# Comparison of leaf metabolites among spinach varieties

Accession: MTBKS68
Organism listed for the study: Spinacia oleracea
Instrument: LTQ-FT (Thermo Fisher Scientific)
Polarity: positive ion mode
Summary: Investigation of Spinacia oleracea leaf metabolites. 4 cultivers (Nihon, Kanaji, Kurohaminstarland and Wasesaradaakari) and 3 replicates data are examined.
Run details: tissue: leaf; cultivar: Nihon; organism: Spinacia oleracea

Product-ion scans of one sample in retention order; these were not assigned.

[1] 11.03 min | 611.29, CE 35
450.12/100; 399.18/67; 449.17/61; 398.21/58; 579.26/38;
397.18/33; 448.18/22; 195.13/17; 437.22/12; 367.18/11;
369.18/11; 438.29/9; 366.26/9; 365.39/9; 578.22/8;
196.26/7; 436.22/7; 237.20/6; 370.23/5; 593.08/5;
368.24/5; 594.10/4; 197.24/4; 236.24/4; 174.17/4;
224.12/3; 225.14/3; 582.18/3

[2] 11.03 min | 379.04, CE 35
311.02/100; 310.14/41

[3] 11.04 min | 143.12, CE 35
125.16/100; 97.19/6; 122.10/6; 115.24/6; 102.23/3;
71.30/2; 101.56/2; 130.77/2; 122.88/1; 126.26/1

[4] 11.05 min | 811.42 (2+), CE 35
736.76/100; 680.16/61; 737.48/32; 788.51/27; 680.90/27;
1165.55/20; 666.21/19; 722.74/15; 1164.57/13; 1066.48/11;
793.52/10; 666.89/9; 728.22/8; 1222.58/7; 794.26/7;
723.50/6; 1065.47/5; 995.42/5; 308.30/4; 1166.56/4;
1223.51/3; 1221.53/3; 439.18/3; 672.27/2; 533.57/2;
456.21/2; 671.36/2; 1137.52/2

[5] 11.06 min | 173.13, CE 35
155.12/100; 132.15/52; 156.21/51; 150.07/43; 145.17/43;
127.08/31; 131.34/24; 117.24/21; 164.10/15; 151.15/14;
130.36/13; 143.23/11; 59.39/10; 158.55/10; 129.21/10;
151.96/9; 113.09/7; 114.20/6; 115.99/5; 89.42/5;
115.22/5; 164.73/5; 152.67/4; 161.09/4; 173.22/4;
128.11/4; 160.03/3; 136.23/3

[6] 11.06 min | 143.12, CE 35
125.11/100; 122.21/9; 97.18/7; 115.17/6; 102.15/2;
131.00/2; 101.31/2; 71.22/2; 85.34/2; 69.36/2;
126.26/1; 133.88/1; 107.19/1

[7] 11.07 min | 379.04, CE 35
310.96/100; 310.04/41

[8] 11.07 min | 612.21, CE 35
450.13/100; 399.20/82; 449.19/70; 398.17/65; 451.18/55;
400.24/38; 397.17/36; 579.13/21; 580.23/21; 448.11/21;
195.17/18; 438.22/16; 368.43/15; 369.27/15; 367.21/15;
236.36/11; 366.37/11; 594.30/10; 439.19/10; 436.21/9;
370.15/9; 365.15/7; 437.15/7; 196.20/6; 595.33/5;
593.36/5; 413.28/4; 406.20/4

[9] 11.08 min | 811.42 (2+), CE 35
736.76/100; 680.46/50; 737.45/24; 1165.50/19; 788.45/16;
679.80/14; 722.69/13; 666.21/12; 793.72/11; 1222.51/7;
1164.49/7; 1066.50/6; 723.35/4; 1223.55/4; 666.91/4;
1166.76/4; 995.39/4; 727.82/4; 681.49/3; 1221.47/3;
1065.37/3; 994.30/3; 1067.48/3; 308.25/2; 728.46/2;
671.64/2; 682.59/2; 555.23/2

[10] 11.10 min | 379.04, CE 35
310.95/100; 310.07/44

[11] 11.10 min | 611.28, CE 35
450.27/100; 399.17/92; 449.21/67; 398.18/59; 579.34/41;
397.16/38; 448.21/21; 438.24/14; 578.49/11; 369.15/11;
366.23/11; 196.23/10; 437.11/10; 195.24/10; 370.22/8;
436.16/8; 365.30/6; 367.18/6; 594.29/6; 236.08/6;
237.19/5; 593.22/5; 368.11/4; 355.16/4; 338.22/3;
582.21/3; 382.30/3; 197.24/3

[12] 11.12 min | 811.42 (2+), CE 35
736.97/100; 680.19/38; 680.87/19; 788.52/18; 1165.46/17;
722.91/15; 666.33/14; 793.66/11; 736.33/11; 1164.48/8;
1222.52/8; 728.09/6; 1066.50/5; 1166.52/5; 738.00/5;
1065.48/4; 995.49/3; 1223.49/3; 1067.54/3; 1221.54/3;
667.26/2; 671.75/2; 555.47/2; 308.07/2; 1137.58/2;
794.67/2; 456.27/2; 802.20/2

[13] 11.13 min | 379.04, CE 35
310.96/100; 310.00/32

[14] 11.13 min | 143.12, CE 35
125.16/100; 122.01/18; 97.27/9; 130.75/6; 102.34/5;
115.26/4; 122.78/2; 57.40/2; 133.98/2; 126.14/2;
111.31/2; 71.31/2; 99.23/1; 95.19/1; 83.12/1;
85.29/1; 69.25/1

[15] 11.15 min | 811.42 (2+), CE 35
736.75/100; 680.15/46; 737.45/35; 788.50/27; 680.88/24;
666.33/17; 1165.55/15; 722.97/15; 793.59/11; 1222.49/10;
1164.69/8; 1065.53/7; 1066.57/6; 667.10/6; 1221.55/5;
1166.53/4; 995.64/4; 727.74/4; 728.48/4; 1223.40/4;
308.28/3; 794.54/3; 421.25/2; 802.13/2; 1067.56/2;
439.16/2; 994.48/2; 539.40/2

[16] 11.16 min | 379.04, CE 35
310.98/100; 309.95/34

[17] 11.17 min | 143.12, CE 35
125.20/100; 122.09/9; 97.28/9; 102.23/6; 122.82/4;
115.24/4; 131.13/4; 101.34/2; 107.25/2; 133.78/2;
114.56/2; 71.15/1; 69.29/1; 85.18/1; 128.38/1;
87.37/1

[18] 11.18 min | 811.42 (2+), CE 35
736.71/100; 680.24/54; 737.48/31; 788.47/26; 1165.54/18;
680.96/17; 722.90/17; 666.78/11; 793.59/11; 1222.54/11;
666.17/10; 1164.48/9; 1166.53/8; 728.10/8; 1066.49/8;
1221.51/5; 1065.41/5; 995.43/4; 802.12/3; 1223.62/3;
439.09/3; 794.42/3; 994.35/3; 1067.36/2; 682.19/2;
1359.56/2; 780.37/2; 538.25/2

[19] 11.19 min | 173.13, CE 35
155.17/100; 145.26/65; 132.21/42; 156.14/38; 59.35/36;
127.27/35; 164.40/32; 131.21/31; 130.33/25; 117.35/23;
150.07/19; 161.02/19; 151.32/16; 137.03/13; 128.35/12;
143.80/11; 152.89/10; 97.41/7; 116.74/7; 91.51/7;
95.36/6; 113.18/6; 99.00/6; 152.10/6; 165.12/5;
143.06/5; 114.10/5; 115.03/5

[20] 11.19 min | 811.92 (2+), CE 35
737.51/100; 736.77/54; 680.89/47; 788.97/27; 680.17/24;
1166.53/18; 666.70/18; 723.54/17; 793.82/10; 1165.51/10;
794.55/8; 1164.58/7; 722.84/7; 728.48/7; 1222.84/6;
1066.43/6; 1223.66/6; 1221.83/5; 1065.59/4; 1067.56/4;
995.61/3; 802.72/3; 996.55/3; 1167.50/3; 667.52/3;
665.74/3; 994.51/3; 672.12/2

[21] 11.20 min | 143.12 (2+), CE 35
125.16/100; 122.07/18; 97.25/7; 102.19/7; 115.32/4;
101.14/3; 69.38/3; 130.89/3; 71.36/3; 133.61/2;
57.43/2; 107.38/1; 99.26/1; 122.87/1; 120.00/1

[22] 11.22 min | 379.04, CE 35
311.01/100; 310.00/33

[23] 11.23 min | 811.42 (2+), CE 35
736.90/100; 680.30/54; 1165.49/17; 722.71/14; 788.32/13;
666.21/10; 793.62/8; 788.97/7; 1164.52/7; 1222.53/7;
1066.46/6; 1166.57/4; 1065.38/4; 1221.49/4; 723.59/4;
666.96/4; 737.89/4; 727.84/3; 995.35/3; 728.52/3;
794.51/3; 681.39/2; 1223.65/2; 994.37/2; 308.31/2;
1359.62/2; 1067.40/2; 671.64/2

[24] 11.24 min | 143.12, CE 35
125.22/100; 122.10/15; 115.13/5; 97.19/5; 130.95/4;
102.11/4; 71.18/3; 69.31/3; 101.02/2; 99.11/2;
107.23/2; 81.32/1; 85.34/1; 133.83/1; 98.17/1

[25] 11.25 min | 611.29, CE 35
450.25/100; 399.27/72; 449.26/64; 398.23/64; 579.31/44;
397.20/36; 448.17/17; 195.17/15; 367.22/15; 438.22/10;
370.21/9; 368.26/9; 369.12/9; 196.09/9; 437.26/7;
366.29/7; 436.25/7; 236.23/7; 594.22/6; 578.47/6;
593.05/6; 365.20/5; 237.15/4; 174.16/4; 197.24/4;
338.27/3; 559.94/3; 350.21/3

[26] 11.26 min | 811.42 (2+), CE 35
736.73/100; 680.31/66; 737.47/40; 788.47/26; 666.41/19;
1165.59/19; 722.79/14; 793.79/12; 1164.49/9; 681.36/6;
1066.63/6; 723.47/6; 1222.43/5; 994.44/5; 1065.42/4;
727.72/4; 802.12/4; 1166.72/4; 728.45/3; 995.53/3;
1221.47/3; 308.22/3; 1223.55/3; 456.19/2; 713.70/2;
1067.63/2; 667.21/2; 583.30/2

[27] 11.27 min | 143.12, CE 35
125.18/100; 122.02/11; 97.25/6; 102.22/3; 115.25/3;
71.33/2; 101.40/2; 131.00/2; 122.70/2; 107.12/2;
83.36/1

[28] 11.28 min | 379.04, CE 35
310.96/100; 309.98/33

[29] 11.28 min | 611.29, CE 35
450.16/100; 399.22/90; 398.24/78; 449.20/77; 397.21/36;
579.28/35; 448.31/28; 438.12/16; 195.16/13; 366.19/12;
437.15/11; 367.25/10; 578.57/9; 196.22/8; 236.31/7;
368.19/6; 365.26/6; 594.27/6; 370.19/6; 197.20/6;
436.27/5; 369.21/5; 215.06/4; 593.18/4; 237.25/4;
381.30/4; 192.22/3; 382.38/3

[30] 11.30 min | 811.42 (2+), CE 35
736.75/100; 680.22/50; 737.41/29; 680.91/21; 788.43/21;
1165.47/20; 722.77/14; 666.22/13; 793.65/11; 1164.48/9;
1222.62/9; 1066.42/7; 1166.67/6; 738.02/5; 728.07/5;
723.60/5; 666.87/3; 995.43/3; 1065.46/3; 1221.51/3;
801.83/3; 308.24/3; 1223.67/3; 994.39/2; 794.60/2;
439.27/2; 728.95/2; 780.24/2

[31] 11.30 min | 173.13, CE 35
155.10/100; 145.24/62; 132.21/52; 127.22/46; 156.28/45;
131.32/37; 164.42/33; 149.95/25; 163.64/19; 115.12/19;
128.84/15; 117.32/11; 59.25/11; 130.23/11; 151.14/11;
143.03/9; 140.98/9; 113.47/7; 158.69/6; 77.33/6;
116.53/6; 101.11/6; 81.15/6; 57.50/5; 153.10/4;
91.05/2; 144.12/2; 149.16/2

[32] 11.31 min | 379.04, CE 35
310.95/100; 309.99/35

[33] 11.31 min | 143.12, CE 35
125.14/100; 122.16/11; 97.28/6; 115.16/4; 102.24/3;
101.30/2; 71.31/2; 99.26/1; 69.30/1

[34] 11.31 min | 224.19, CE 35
183.06/100; 207.18/96; 165.13/88; 206.35/71; 178.22/45;
208.21/37; 181.94/22; 189.27/20; 216.33/18; 154.22/17;
195.78/16; 191.12/16; 121.24/15; 152.48/15; 153.19/12;
118.25/12; 168.10/11; 93.63/11; 197.14/10; 202.81/10;
117.14/10; 92.98/9; 162.41/8; 140.04/7; 95.43/7;
163.86/6; 174.42/5; 81.17/5

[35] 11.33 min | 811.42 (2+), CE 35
736.68/100; 680.20/47; 737.43/32; 788.27/21; 1165.54/17;
666.23/15; 680.88/15; 722.77/11; 1164.47/10; 793.75/9;
1222.58/8; 723.37/8; 1066.45/6; 1166.60/6; 789.05/6;
1221.78/5; 1065.42/5; 666.97/5; 308.20/3; 728.44/3;
727.76/3; 1223.56/3; 995.44/3; 671.53/2; 1067.43/2;
794.50/2; 439.19/2; 538.42/2

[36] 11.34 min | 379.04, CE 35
310.96/100; 310.00/30

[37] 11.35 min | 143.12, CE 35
125.15/100; 97.21/7; 122.05/7; 115.14/4; 102.24/3;
130.86/2; 133.94/2; 122.77/1; 119.90/1; 69.25/1;
85.34/1; 71.29/1

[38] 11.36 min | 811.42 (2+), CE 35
736.91/100; 680.34/53; 788.44/19; 1165.56/16; 722.69/11;
666.26/10; 793.67/8; 1164.45/7; 1066.50/6; 1222.46/6;
723.48/4; 1166.56/4; 1065.45/4; 1221.60/4; 995.60/4;
666.93/3; 737.89/3; 727.74/2; 793.01/2; 994.43/2;
456.28/2; 728.40/2; 308.28/2; 671.53/2; 1223.70/2;
794.38/1; 421.26/1; 439.04/1

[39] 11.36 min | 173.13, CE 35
155.14/100; 156.15/70; 132.19/60; 150.00/53; 127.21/51;
164.07/50; 145.28/42; 131.22/28; 152.46/19; 117.31/18;
59.36/16; 143.14/12; 130.24/11; 129.23/11; 113.20/9;
114.32/9; 115.29/8; 137.22/8; 128.22/7; 77.35/7;
81.37/6; 151.18/6; 157.10/4; 101.11/3; 173.17/2;
125.08/2; 158.93/2; 103.14/2

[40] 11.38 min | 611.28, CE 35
450.19/100; 399.17/71; 398.21/69; 449.30/65; 579.24/40;
397.15/36; 448.24/19; 195.10/17; 366.20/10; 370.26/9;
196.22/9; 367.17/8; 437.18/8; 578.42/8; 369.19/7;
365.26/6; 237.19/6; 438.16/6; 236.25/6; 436.34/5;
594.22/4; 368.19/4; 593.14/4; 400.22/3; 382.26/3;
381.10/2; 174.23/2; 349.23/2

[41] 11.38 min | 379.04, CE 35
310.95/100; 310.06/40

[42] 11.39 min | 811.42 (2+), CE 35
736.69/100; 680.30/76; 737.44/40; 788.47/27; 1165.54/21;
666.25/16; 722.70/16; 793.54/13; 1164.49/10; 1222.55/10;
1066.48/8; 1221.61/6; 1166.66/6; 802.11/5; 1065.43/5;
728.47/4; 723.38/4; 995.49/4; 667.02/4; 727.78/4;
994.39/4; 1223.71/3; 671.56/3; 681.41/3; 308.25/3;
1067.49/2; 794.41/2; 1137.61/2

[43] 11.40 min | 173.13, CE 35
155.10/100; 156.30/41; 145.24/40; 132.16/30; 127.25/28;
131.16/27; 164.17/21; 150.12/14; 59.32/14; 130.30/11;
115.03/11; 163.49/10; 129.21/10; 95.20/8; 117.22/8;
99.10/7; 126.29/6; 89.21/6; 128.34/6; 116.26/6;
158.44/5; 141.12/5; 57.26/5; 143.10/4; 104.14/4;
150.85/3; 159.14/2; 105.08/2

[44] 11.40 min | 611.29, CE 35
450.20/100; 399.22/78; 449.19/62; 398.23/61; 579.37/31;
397.18/30; 448.16/16; 195.12/11; 438.24/11; 578.75/11;
196.22/10; 437.16/9; 367.22/9; 369.22/7; 366.23/7;
365.19/6; 370.22/5; 368.32/5; 237.13/5; 236.28/5;
197.27/5; 593.16/4; 436.21/4; 594.29/4; 562.30/4;
415.20/3; 400.13/3; 538.26/3

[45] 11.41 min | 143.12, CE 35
125.11/100; 122.09/14; 97.25/8; 101.14/4; 115.15/3;
102.24/3; 130.82/2; 69.33/1; 71.31/1; 85.33/1;
133.49/1

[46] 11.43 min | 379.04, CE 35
311.02/100; 310.14/41

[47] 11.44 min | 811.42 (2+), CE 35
736.69/100; 680.20/54; 737.39/32; 788.49/28; 666.21/18;
1165.49/16; 723.01/16; 680.92/14; 1164.52/12; 1222.59/9;
1066.44/9; 1166.51/7; 793.98/6; 728.35/5; 1065.51/5;
793.33/4; 995.43/4; 1223.54/4; 1221.68/4; 308.24/4;
667.06/3; 802.12/3; 727.67/3; 722.39/3; 994.47/2;
779.91/2; 714.06/2; 456.30/2

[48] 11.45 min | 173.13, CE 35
155.08/100; 156.24/52; 145.21/46; 132.12/42; 117.25/31;
131.39/29; 130.37/23; 127.15/23; 164.25/21; 150.19/17;
59.39/13; 115.26/12; 163.62/12; 151.29/8; 152.40/8;
158.31/7; 57.32/7; 113.39/7; 101.11/7; 129.37/7;
95.36/6; 153.11/6; 82.93/1

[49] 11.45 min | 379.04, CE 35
310.96/100; 310.04/40; 261.05/1

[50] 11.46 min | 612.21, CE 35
450.19/100; 449.28/71; 399.24/62; 398.18/54; 451.25/53;
400.30/28; 580.29/27; 579.27/24; 397.26/22; 448.30/16;
438.18/13; 195.03/13; 369.08/9; 594.12/9; 196.15/9;
370.11/8; 367.30/8; 336.74/7; 236.24/6; 355.25/5;
366.28/5; 595.16/5; 436.05/5; 547.88/5; 561.30/4;
593.30/4; 438.99/4; 437.09/4

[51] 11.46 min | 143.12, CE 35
125.15/100; 97.20/9; 115.22/4; 102.09/4; 122.38/3;
133.76/2; 107.34/2; 134.40/2; 101.22/2; 69.25/2;
85.23/2; 99.08/2; 71.09/1; 126.07/1; 57.40/1;
121.58/1
